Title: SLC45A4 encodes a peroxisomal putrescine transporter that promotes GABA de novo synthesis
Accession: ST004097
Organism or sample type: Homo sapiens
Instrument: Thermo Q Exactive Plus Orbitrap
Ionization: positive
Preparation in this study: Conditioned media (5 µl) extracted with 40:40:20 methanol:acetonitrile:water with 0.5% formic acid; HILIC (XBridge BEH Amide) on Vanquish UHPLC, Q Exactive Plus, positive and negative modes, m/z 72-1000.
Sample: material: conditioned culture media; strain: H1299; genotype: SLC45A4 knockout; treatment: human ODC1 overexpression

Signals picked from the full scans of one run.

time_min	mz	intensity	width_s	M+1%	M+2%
15.69	139.050	4.0e5	149	-	-
15.69	270.155	3.9e5	147	-	-
15.69	245.150	3.2e5	57	12	-
15.69	226.129	2.8e5	152	-	-
15.69	106.087	4.4e5	331	-	-
15.70	133.097	3.3e5	150	-	-
15.70	181.139	3.2e5	54	-	-
15.70	130.061	6.6e5	72	-	-
15.73	122.081	1.9e6	154	-	-
15.73	119.090	4.8e5	331	-	-
15.73	252.144	3.6e5	146	-	-
15.73	182.103	3.0e5	143	-	-
15.74	343.145	3.3e5	14	32	-
15.80	116.071	4.1e5	145	-	-
15.80	208.044	4.0e5	44	-	-
15.80	186.062	3.9e5	32	-	-
15.81	144.041	4.6e5	74	-	-
15.81	134.081	4.0e5	113	-	-
15.84	87.045	3.2e5	179	-	-
15.84	104.071	8.1e5	144	-	-
15.94	175.097	3.0e5	332	-	-
15.95	156.077	4.0e5	77	-	-
16.07	142.948	4.7e5	148	-	-
16.11	144.982	5.2e5	184	-	-
16.15	148.097	2.8e5	163	-	-
16.38	279.159	1.0e6	335	-	-
16.43	340.249	2.8e5	155	-	-
16.43	188.128	2.7e5	162	-	-
16.45	149.024	3.3e5	340	-	-
16.45	217.107	3.6e5	171	-	-
16.49	312.253	6.7e5	177	-	-
16.54	327.142	4.8e5	138	-	-
16.58	156.040	5.5e5	155	-	-
16.66	166.108	3.6e5	199	-	-
16.75	132.102	3.1e5	350	-	-
16.79	300.202	9.4e5	607	-	-
16.81	210.134	2.8e5	362	-	-
16.91	151.097	2.7e6	621	-	-
17.05	168.123	1.3e6	616	-	-
17.05	344.228	6.6e5	358	-	-
